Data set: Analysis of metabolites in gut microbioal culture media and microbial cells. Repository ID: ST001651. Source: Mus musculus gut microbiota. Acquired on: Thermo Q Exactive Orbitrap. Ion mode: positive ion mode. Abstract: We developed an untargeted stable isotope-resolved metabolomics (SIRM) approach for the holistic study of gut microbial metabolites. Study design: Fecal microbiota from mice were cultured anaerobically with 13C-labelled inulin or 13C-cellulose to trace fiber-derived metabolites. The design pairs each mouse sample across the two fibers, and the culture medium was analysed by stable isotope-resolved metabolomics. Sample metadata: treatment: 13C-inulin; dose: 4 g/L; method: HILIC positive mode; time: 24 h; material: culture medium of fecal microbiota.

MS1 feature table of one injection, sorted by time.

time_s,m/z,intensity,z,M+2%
587,394.2007,2.0e6,-,-
587,276.1185,1.9e6,-,-
587,271.1283,1.8e6,-,-
589,195.0423,4.7e6,-,-
589,277.1217,1.1e6,-,-
589,204.1340,1.1e6,-,-
589,247.1016,8.8e5,-,-
590,320.1446,3.5e6,1,-
590,315.1656,9.4e5,-,-
590,100.0493,8.8e5,-,-
590,88.0398,8.5e5,-,-
590,243.1270,7.9e5,-,-
592,206.0115,3.4e6,-,-
592,261.1375,2.6e6,-,-
592,100.0802,1.2e6,-,-
592,370.2383,9.6e5,-,-
592,243.1086,9.3e5,-,-
592,150.0760,9.0e5,-,-
592,128.0707,7.8e5,-,-
593,76.0400,8.6e5,-,-
593,301.1390,7.8e5,-,-
594,134.0811,6.1e6,-,-
594,226.0199,3.0e6,-,-
594,118.1224,1.1e6,-,-
596,210.0428,3.8e6,-,-
597,301.1517,3.1e6,-,-
597,88.0762,8.2e5,-,-
599,134.0812,7.1e6,1,-
599,242.1857,1.8e6,-,-
599,139.0979,1.4e6,-,-
599,104.0710,1.2e6,-,-
600,242.0148,3.0e6,1,11
600,172.0715,1.1e6,-,-
602,74.0971,5.8e6,1,-
603,159.0764,7.7e6,1,6
603,199.0370,1.8e6,-,-
603,312.1588,8.4e5,-,-
603,332.0566,7.6e5,-,-
604,373.1823,3.5e6,1,5
604,137.1073,3.5e6,1,-
604,235.0920,8.8e5,-,-
606,373.1710,1.6e6,-,-
607,257.0530,8.2e6,-,-
607,132.1019,7.0e6,-,-
607,269.0255,4.9e6,-,-
607,134.0270,4.1e6,1,-
607,137.0370,2.8e6,1,-
607,136.0337,1.9e6,-,-
607,232.1396,1.6e6,-,-
607,142.1226,1.5e6,-,-
607,301.0509,1.5e6,-,-
607,220.0272,1.4e6,-,-
607,202.0165,9.0e5,-,-
609,146.1651,4.5e6,-,-
609,144.1293,2.1e6,-,-
609,74.0229,1.2e6,-,-
610,162.1591,4.8e6,-,-
610,177.9989,3.8e6,-,-
610,146.1360,3.1e6,-,-
610,318.1290,2.8e6,1,-
610,244.1401,2.4e6,1,-
610,578.7943,1.1e6,2,-
610,272.1711,1.0e6,-,-
610,145.1328,9.1e5,-,-
612,89.1078,8.3e6,-,-
612,167.1760,2.1e6,-,-
612,244.1651,1.7e6,-,-
612,276.1182,1.4e6,-,-
612,149.1073,1.2e6,-,-
612,331.2007,1.0e6,-,-
612,147.0222,9.3e5,-,-
612,303.1294,9.3e5,-,-
613,259.1396,7.4e6,1,-
613,338.1664,3.8e6,-,-
613,347.1918,2.0e6,-,-
613,110.0716,2.0e6,-,-
613,258.1085,1.4e6,-,-
613,269.1739,9.1e5,-,-
613,337.1630,9.1e5,-,-
613,395.2026,9.0e5,-,-
613,150.0583,8.7e5,-,-
614,74.0238,4.4e6,-,-
614,60.2574,2.3e6,-,-
614,152.9903,2.3e6,-,-
614,163.0535,1.7e6,-,-
614,224.0043,1.5e6,-,-
614,151.0753,1.2e6,-,-
614,211.1292,1.1e6,-,-
614,257.0261,1.0e6,-,-
614,315.1659,9.3e5,-,-
614,74.0059,8.7e5,-,-
614,274.1404,8.3e5,-,-
616,195.0256,8.1e6,1,10
616,120.0113,7.5e6,1,4
616,153.9990,5.3e6,-,-
616,245.0221,2.4e6,-,-
616,235.1196,2.2e6,-,-
616,285.0205,1.1e6,-,-
616,546.2396,1.1e6,-,-
616,88.0399,9.0e5,-,-
616,371.0935,8.2e5,-,-
616,305.1463,7.9e5,-,-
617,177.9990,7.9e6,1,8
617,238.1298,6.6e6,-,-
617,239.1332,6.1e6,1,31
617,193.0099,3.5e6,-,-
617,236.1233,3.3e6,-,-
617,237.1267,3.3e6,-,-
617,263.0125,3.0e6,-,-
617,401.0602,2.8e6,-,-
617,216.0978,2.3e6,-,-
617,145.0192,1.7e6,-,-
617,180.0148,1.6e6,-,-
617,241.0108,1.5e6,-,-
617,211.0206,7.7e5,-,-
619,196.0096,5.3e6,1,10
619,292.1321,3.0e6,-,-
619,390.1612,1.0e6,-,-
619,147.0045,8.4e5,-,-
619,73.0849,8.3e5,-,-
620,288.1758,3.3e6,-,-
620,242.1243,2.1e6,1,-
620,234.0427,1.0e6,-,-
620,287.1721,9.2e5,-,-
620,76.0949,8.2e5,-,-
620,259.1285,7.8e5,-,-
622,244.1288,1.9e6,-,-
623,126.0010,6.3e6,1,5
623,148.0427,1.4e6,-,-
623,106.0866,1.1e6,-,-
623,298.0519,9.6e5,-,-
624,144.0114,5.6e6,1,4
624,306.1307,3.4e6,-,-
624,288.1202,2.4e6,-,-
624,235.0923,2.3e6,1,14
624,262.1032,2.2e6,1,-
624,176.0012,1.7e6,-,-
624,86.0970,1.6e6,-,-
624,190.0168,1.4e6,-,-
624,348.1220,8.8e5,-,-
624,139.0979,8.6e5,-,-
624,117.0549,7.7e5,-,-
624,305.1274,7.6e5,-,-
626,258.1446,8.1e6,1,-
626,89.1079,7.5e6,-,-
626,188.0012,4.4e6,-,-
626,116.0709,3.5e6,1,-
626,204.1342,3.4e6,1,-
626,206.1410,1.2e6,-,-
626,169.9906,1.2e6,-,-
626,70.0660,7.8e5,-,-
627,269.0257,2.6e6,-,-
627,204.1174,2.3e6,-,-
627,261.1555,1.5e6,-,-
627,321.1496,8.3e5,-,-
629,207.1249,6.9e6,-,-
629,205.1182,6.4e6,1,-
629,172.0716,3.0e6,-,-
629,208.1283,2.0e6,1,27
629,239.1024,1.8e6,-,-
629,232.1291,1.1e6,-,-
630,355.1372,1.1e6,-,-
632,284.0366,3.8e6,1,9
632,191.1025,2.7e6,-,-
632,338.1197,2.4e6,1,28
632,289.1139,1.1e6,-,-
632,233.1494,8.8e5,-,-
632,130.0864,8.6e5,-,-
633,449.1691,1.6e6,1,-
633,246.1558,1.3e6,-,-
634,178.0168,6.4e6,1,7
634,316.0619,5.7e6,1,10
634,132.0115,4.3e6,1,5
634,414.0452,2.2e6,1,13
634,195.6028,1.6e6,2,-
634,315.0584,1.4e6,-,-
634,278.0980,1.1e6,-,-
634,417.0552,8.6e5,-,-
634,187.0896,7.9e5,-,-
636,313.0518,1.6e6,1,10
637,209.0590,2.7e6,1,-
637,244.1402,2.6e6,1,-
637,376.1457,2.5e6,1,-
637,221.0766,9.6e5,-,-
639,435.1538,5.3e6,1,3
639,285.0924,5.2e6,1,5
639,248.1602,2.5e6,1,-
639,384.0344,1.6e6,1,12
639,373.1714,1.4e6,1,-
639,490.2136,1.4e6,1,-
639,364.2305,1.2e6,-,-
639,284.0890,1.0e6,-,-
640,349.1712,1.2e6,1,-
640,276.1665,1.0e6,-,-
640,345.1333,8.4e5,-,-
642,386.0495,3.2e6,1,12
642,286.1507,2.9e6,1,-
642,372.1873,1.8e6,1,-
642,272.1350,1.0e6,1,-
642,577.2454,8.8e5,1,-
643,170.0941,5.7e6,-,-
646,146.0270,4.5e6,-,-
646,509.1904,2.1e6,-,-
646,315.1659,2.1e6,1,-
646,413.2137,1.9e6,1,-
646,208.0274,1.2e6,-,-
646,242.0769,1.2e6,-,-
646,245.0589,1.1e6,-,-
646,289.1504,8.3e5,-,-
646,708.3347,8.0e5,-,-
646,324.1554,7.9e5,1,-
647,480.2116,4.2e6,1,4
647,207.1108,2.4e6,2,-
647,268.0781,1.4e6,-,-
652,401.1774,2.2e6,1,-
652,301.1503,2.2e6,-,-
652,241.1293,1.9e6,1,-
652,310.1758,9.8e5,1,-
653,168.0961,2.9e6,-,-
653,204.1173,1.7e6,-,-
653,262.1394,1.4e6,1,-
653,348.1397,8.3e5,-,-
654,258.1445,5.2e6,1,-
654,119.0898,4.1e6,1,-
654,123.1032,3.1e6,-,-
654,223.0745,1.5e6,-,-
654,368.1051,1.2e6,1,-
656,345.1763,3.9e6,1,-
657,422.1220,2.2e6,1,-
657,315.0310,1.9e6,-,-
657,279.6857,1.2e6,2,-
657,426.1612,9.0e5,1,-
659,343.1719,7.9e6,1,-
659,374.1187,1.8e6,1,-
660,362.1551,2.1e6,1,-
660,88.1126,1.4e6,-,-
660,219.0102,1.3e6,-,-
660,435.1536,1.2e6,1,-
660,249.1441,1.2e6,1,-
660,417.0551,1.1e6,-,-
660,149.1469,1.0e6,-,-
660,297.0205,8.9e5,-,-
662,120.0115,2.5e6,-,-
662,304.1610,1.8e6,1,-
662,128.1070,1.7e6,-,-
662,191.0661,1.5e6,-,-
663,487.2137,5.7e6,1,4
663,219.1337,1.5e6,1,19
663,218.1245,1.2e6,-,-
664,244.1288,2.0e6,1,-
664,276.1554,1.9e6,1,-
664,452.0268,1.2e6,-,-
666,437.1693,5.5e6,1,5
666,509.1903,4.6e6,1,-
666,329.1562,2.7e6,1,-
666,331.1606,2.7e6,1,-
666,204.1341,1.0e6,-,-
666,132.1203,8.9e5,-,-
666,228.1703,8.7e5,-,-
667,497.1724,2.9e6,1,7
669,129.1104,3.0e6,-,-
669,134.1271,2.7e6,-,-
669,495.1382,1.5e6,1,-
669,369.0236,1.5e6,-,-
669,539.2476,1.3e6,-,-
669,232.1400,1.0e6,-,-
670,150.1502,4.5e6,-,-
670,480.2112,4.4e6,1,-
670,270.1189,4.4e6,2,-
670,538.2442,2.1e6,-,-
670,457.2143,1.4e6,1,-
670,449.1329,8.1e5,1,-
672,152.1568,8.4e6,-,-
672,122.0635,6.7e6,-,-
672,105.0372,3.6e6,1,6
672,271.1225,3.5e6,1,-
672,89.1078,3.3e6,-,-
672,349.1711,1.3e6,1,-
672,123.0918,1.0e6,-,-
673,147.1329,1.8e6,-,-
673,539.2301,1.6e6,1,-
674,132.1019,3.7e6,-,-
674,286.1505,2.3e6,1,-
674,290.1453,1.5e6,1,-
674,541.2377,1.2e6,1,-
676,122.0636,7.2e6,1,6
676,148.0963,8.2e5,-,-
676,271.6243,7.8e5,-,-
677,147.1450,2.8e6,-,-
679,319.1606,5.9e6,-,-
679,148.1376,3.0e6,-,-
679,135.1304,2.6e6,-,-
679,359.1665,1.5e6,-,-
679,147.1875,1.1e6,-,-
679,234.1444,8.7e5,-,-
679,135.1015,8.1e5,-,-
682,129.1104,7.4e6,-,-
682,134.1271,6.8e6,-,-
682,106.0688,6.1e6,-,-
682,301.1501,1.3e6,1,-
683,149.1406,1.5e6,1,21
683,462.1822,1.2e6,1,-
684,408.1062,3.5e6,1,-
684,219.1336,1.4e6,-,-
684,272.1348,1.4e6,-,-
687,233.1879,3.2e6,-,-
689,133.1244,3.3e6,-,-
689,231.1812,1.5e6,1,-
689,113.1076,8.8e5,-,-
692,132.1019,3.8e6,-,-
692,398.0137,1.8e6,1,-
692,369.1509,8.9e5,1,-
693,340.1068,2.6e6,-,-
693,341.1102,2.4e6,1,3
693,277.1502,2.3e6,1,-
693,338.1002,2.1e6,-,-
693,339.1035,1.7e6,-,-
693,337.0967,1.7e6,-,-
693,309.1651,1.1e6,1,-
693,114.0552,1.0e6,1,-
693,117.0652,8.0e5,-,-
694,344.0566,4.6e6,1,8
694,89.1079,4.2e6,1,-
694,343.0532,3.4e6,-,-
694,341.0466,9.2e5,1,-
697,331.1606,2.7e6,1,-
697,272.1964,1.2e6,-,-
699,391.1451,3.6e6,1,-
699,147.1130,3.4e6,1,-
700,132.1020,3.6e6,-,-
702,270.1920,1.2e6,1,-
703,329.1562,2.2e6,1,-
704,153.1022,2.0e6,-,-
706,149.1470,2.1e6,-,-
706,408.1065,1.0e6,1,-
707,135.0917,9.2e5,1,-
709,377.1296,4.2e6,1,3
710,519.2037,2.4e6,1,-
710,487.2138,1.6e6,1,-
712,348.2081,3.1e6,-,-
712,146.1651,3.1e6,-,-
712,209.1284,2.1e6,-,-
712,161.1284,1.9e6,1,-
712,437.2421,1.1e6,1,-
712,347.1957,8.4e5,-,-
712,233.1241,8.4e5,-,-
712,200.1029,8.1e5,2,-
713,242.1608,1.2e6,1,-
713,208.1542,7.8e5,-,-
714,343.1131,1.0e6,1,-
716,104.1074,2.3e6,-,-
716,261.1554,1.2e6,1,-
716,94.1052,9.5e5,-,-
717,400.0294,7.8e6,1,12
717,329.0458,1.5e6,1,11
717,328.0424,1.0e6,-,-
719,132.1020,3.3e6,-,-
719,359.1667,1.8e6,1,-
720,138.0913,2.6e6,-,-
720,191.1025,1.4e6,1,-
720,321.2053,1.1e6,-,-
722,104.1074,2.5e6,1,-
722,423.2262,1.8e6,1,-
723,195.1127,7.0e6,1,-
723,128.0707,1.2e6,1,-
723,213.1365,1.1e6,-,-
726,101.0601,8.0e6,1,-
726,90.0555,3.4e6,1,-
726,123.1032,2.5e6,-,-
726,92.0622,1.6e6,-,-
727,241.0307,7.4e6,1,9
727,192.0324,1.6e6,-,-
727,392.1114,1.2e6,-,-
727,320.1656,1.0e6,-,-
727,378.0959,8.3e5,-,-
729,307.0590,6.8e6,1,4
730,321.0746,6.2e6,1,7
730,364.0005,4.6e6,1,15
730,138.0913,3.3e6,-,-
730,240.9655,3.1e6,1,14
730,194.0845,1.7e6,1,-
730,392.0317,1.5e6,1,20
730,176.0011,1.4e6,-,-
730,239.1387,8.4e5,-,-
732,349.0694,3.6e6,1,4
732,137.1380,1.8e6,-,-
734,133.0278,2.8e6,-,-
734,350.1187,8.2e5,1,-
736,370.0908,2.3e6,1,-
736,136.1346,1.4e6,-,-
736,377.9798,7.7e5,-,-
737,270.0097,7.7e6,1,8
737,120.1116,4.3e6,-,-
737,272.0163,3.2e6,-,-
737,273.0197,2.7e6,1,9
737,374.1187,1.1e6,-,-
739,295.1323,7.6e5,-,-
740,172.1443,7.7e5,-,-
742,132.1020,3.4e6,-,-
742,257.0764,1.9e6,-,-
